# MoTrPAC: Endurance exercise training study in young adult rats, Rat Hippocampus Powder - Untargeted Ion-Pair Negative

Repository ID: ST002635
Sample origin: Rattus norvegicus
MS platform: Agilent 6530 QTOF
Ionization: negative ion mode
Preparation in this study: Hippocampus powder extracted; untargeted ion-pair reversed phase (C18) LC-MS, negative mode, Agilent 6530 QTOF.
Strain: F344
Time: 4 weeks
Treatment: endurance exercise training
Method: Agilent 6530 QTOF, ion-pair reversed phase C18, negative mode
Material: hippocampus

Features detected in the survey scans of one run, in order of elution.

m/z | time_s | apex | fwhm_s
119.036 | 10 | 1.3e3 | 8
616.929 | 14 | 1.1e3 | 10
310.203 | 15 | 1.9e3 | 7
722.942 | 16 | 9.5e2 | 16
614.927 | 18 | 9.2e2 | 10
696.924 | 19 | 1.0e3 | 19
236.972 | 21 | 1.1e3 | 9
716.928 | 21 | 9.6e2 | 11
558.966 | 23 | 1.5e3 | 6
534.922 | 23 | 1.2e3 | 11
618.925 | 25 | 1.1e3 | 26
656.958 | 26 | 1.3e3 | 19
716.943 | 26 | 1.1e3 | 13
734.911 | 29 | 9.7e2 | 14
576.938 | 31 | 1.0e3 | 13
558.958 | 31 | 9.9e2 | 8
614.918 | 33 | 9.8e2 | 11
634.882 | 33 | 9.3e2 | 11
694.909 | 34 | 9.3e2 | 20
658.940 | 38 | 9.5e2 | 12
299.005 | 39 | 1.0e3 | 12
616.927 | 42 | 1.2e3 | 7
622.971 | 43 | 1.0e3 | 14
552.884 | 44 | 1.0e3 | 18
540.973 | 50 | 1.2e3 | 33
574.960 | 51 | 1.2e3 | 26
558.962 | 52 | 1.1e3 | 15
522.971 | 52 | 1.0e3 | 8
610.904 | 52 | 9.2e2 | 20
1038.933 | 53 | 1.0e3 | 16
576.939 | 54 | 1.3e3 | 14
550.887 | 54 | 9.9e2 | 12
700.928 | 54 | 9.3e2 | 10
234.975 | 56 | 9.5e2 | 8
1037.931 | 57 | 2.4e3 | 18
898.936 | 60 | 2.6e3 | 9
914.926 | 60 | 2.5e3 | 7
1012.917 | 61 | 1.7e3 | 8
748.035 | 62 | 3.8e3 | 9
757.989 | 63 | 2.8e3 | 4
953.955 | 63 | 2.5e3 | 5
1035.960 | 63 | 2.3e3 | 4
1135.946 | 63 | 2.0e3 | 4
1132.939 | 64 | 4.3e3 | 7
1116.956 | 64 | 4.2e3 | 6
1036.957 | 64 | 3.9e3 | 6
480.015 | 64 | 3.2e3 | 6
968.931 | 64 | 3.1e3 | 7
923.000 | 64 | 2.8e3 | 7
690.954 | 64 | 2.8e3 | 7
970.927 | 64 | 2.7e3 | 5
1051.937 | 64 | 2.0e3 | 6
496.985 | 65 | 3.1e3 | 7
1150.919 | 65 | 2.6e3 | 9
536.961 | 65 | 2.2e3 | 7
1064.941 | 66 | 3.9e3 | 9
1097.893 | 66 | 3.4e3 | 6
1097.953 | 66 | 2.6e3 | 6
684.998 | 66 | 2.5e3 | 5
788.936 | 66 | 2.3e3 | 10
486.037 | 66 | 2.2e3 | 7
897.017 | 66 | 2.1e3 | 5
1136.944 | 66 | 2.0e3 | 7
1138.404 | 66 | 1.7e3 | 5
1196.442 | 66 | 1.4e3 | 7
1107.941 | 67 | 4.3e3 | 5
1023.935 | 67 | 4.3e3 | 5
1146.944 | 67 | 4.2e3 | 7
782.981 | 67 | 4.0e3 | 10
666.028 | 67 | 4.0e3 | 10
1031.926 | 67 | 4.0e3 | 6
1048.898 | 67 | 4.0e3 | 7
1039.915 | 67 | 3.9e3 | 5
1137.900 | 67 | 3.9e3 | 5
1016.948 | 67 | 3.9e3 | 7
1026.873 | 67 | 3.9e3 | 6
983.935 | 67 | 3.8e3 | 6
942.862 | 67 | 3.7e3 | 6
846.016 | 67 | 3.7e3 | 9
1098.954 | 67 | 3.6e3 | 7
1131.412 | 67 | 3.5e3 | 6
1066.935 | 67 | 3.5e3 | 9
1171.415 | 67 | 3.5e3 | 6
1195.940 | 67 | 3.4e3 | 9
1139.397 | 67 | 3.3e3 | 5
1015.954 | 67 | 3.2e3 | 6
1179.404 | 67 | 3.2e3 | 4
1156.439 | 67 | 3.2e3 | 7
863.992 | 67 | 3.2e3 | 9
1195.876 | 67 | 3.2e3 | 6
1073.433 | 67 | 3.1e3 | 6
1122.423 | 67 | 3.1e3 | 6
1026.004 | 67 | 3.0e3 | 6
1145.887 | 67 | 3.0e3 | 4
1163.427 | 67 | 2.9e3 | 7
998.912 | 67 | 2.8e3 | 9
1038.849 | 67 | 2.8e3 | 6
749.032 | 67 | 2.8e3 | 7
1106.442 | 67 | 2.8e3 | 5
748.898 | 67 | 2.7e3 | 7
1047.902 | 67 | 2.7e3 | 5
1033.427 | 67 | 2.5e3 | 5
1048.960 | 67 | 2.4e3 | 7
1155.435 | 67 | 2.3e3 | 6
1147.447 | 67 | 2.3e3 | 7
650.912 | 67 | 2.2e3 | 5
846.881 | 67 | 2.2e3 | 5
984.436 | 67 | 2.1e3 | 5
487.036 | 67 | 2.1e3 | 7
783.062 | 67 | 1.8e3 | 7
881.038 | 67 | 1.8e3 | 5
520.982 | 67 | 1.7e3 | 5
1099.455 | 67 | 1.7e3 | 7
991.429 | 67 | 1.6e3 | 4
1141.959 | 68 | 3.4e3 | 8
982.937 | 68 | 3.2e3 | 6
159.001 | 68 | 2.8e3 | 6
950.914 | 68 | 2.5e3 | 10
942.921 | 68 | 2.5e3 | 6
701.054 | 68 | 2.5e3 | 7
1090.405 | 68 | 2.5e3 | 6
1181.407 | 68 | 2.4e3 | 5
799.033 | 68 | 2.2e3 | 6
1197.444 | 68 | 2.1e3 | 7
983.437 | 68 | 1.9e3 | 4
815.005 | 68 | 1.7e3 | 7
242.080 | 73 | 1.9e3 | 4
278.982 | 74 | 3.5e3 | 4
271.005 | 74 | 3.0e3 | 5
286.977 | 74 | 2.7e3 | 3
544.080 | 74 | 2.4e3 | 4
316.117 | 74 | 2.2e3 | 4
653.119 | 74 | 1.8e3 | 6
660.156 | 75 | 4.4e3 | 5
792.245 | 75 | 3.5e3 | 4
459.140 | 75 | 2.5e3 | 5
759.149 | 75 | 1.8e3 | 4
394.104 | 76 | 1.4e3 | 6
993.310 | 77 | 1.3e3 | 7
601.202 | 78 | 3.7e3 | 4
726.216 | 78 | 3.6e3 | 4
466.124 | 78 | 2.8e3 | 8
364.092 | 78 | 2.3e3 | 5
470.132 | 78 | 1.7e3 | 4
789.228 | 78 | 9.2e2 | 5
1073.394 | 79 | 4.3e3 | 6
1037.446 | 79 | 2.1e3 | 3
664.213 | 79 | 1.2e3 | 4
831.257 | 79 | 1.1e3 | 4
407.200 | 80 | 2.6e3 | 5
276.132 | 80 | 2.6e3 | 5
1079.450 | 80 | 2.5e3 | 5
669.341 | 80 | 2.2e3 | 4
1193.618 | 80 | 1.4e3 | 4
1057.418 | 80 | 9.4e2 | 5
452.139 | 81 | 2.4e3 | 4
277.059 | 81 | 2.1e3 | 6
538.270 | 81 | 1.5e3 | 4
1075.394 | 81 | 9.8e2 | 5
1045.010 | 82 | 3.3e3 | 6
464.248 | 82 | 3.1e3 | 4
283.114 | 82 | 2.5e3 | 5
670.265 | 82 | 1.7e3 | 5
796.286 | 82 | 1.7e3 | 4
472.178 | 82 | 1.7e3 | 4
590.266 | 82 | 1.7e3 | 4
692.292 | 82 | 1.6e3 | 4
539.197 | 82 | 1.5e3 | 4
169.062 | 82 | 1.5e3 | 3
561.226 | 82 | 1.1e3 | 4
1188.572 | 83 | 1.4e3 | 3
716.289 | 84 | 4.2e3 | 4
768.284 | 84 | 3.7e3 | 4
307.074 | 84 | 3.0e3 | 3
196.029 | 84 | 1.4e3 | 7
867.255 | 85 | 2.9e3 | 3
265.027 | 85 | 2.5e3 | 5
1008.273 | 85 | 2.2e3 | 4
242.080 | 85 | 2.1e3 | 4
1050.321 | 85 | 2.1e3 | 4
889.236 | 85 | 1.8e3 | 4
820.278 | 85 | 1.4e3 | 3
1060.270 | 86 | 4.2e3 | 5
422.050 | 86 | 3.5e3 | 5
835.156 | 86 | 3.3e3 | 4
899.187 | 86 | 2.8e3 | 5
694.137 | 86 | 2.7e3 | 5
1159.246 | 86 | 2.6e3 | 4
998.156 | 86 | 2.2e3 | 4
976.180 | 86 | 2.2e3 | 3
758.167 | 86 | 1.9e3 | 7
1102.318 | 86 | 1.8e3 | 6
617.149 | 86 | 1.7e3 | 6
857.138 | 86 | 1.7e3 | 4
915.157 | 86 | 1.6e3 | 7
941.235 | 86 | 1.3e3 | 5
961.299 | 86 | 1.3e3 | 5
1117.194 | 86 | 1.1e3 | 4
1014.126 | 86 | 1.0e3 | 7
746.135 | 87 | 3.9e3 | 12
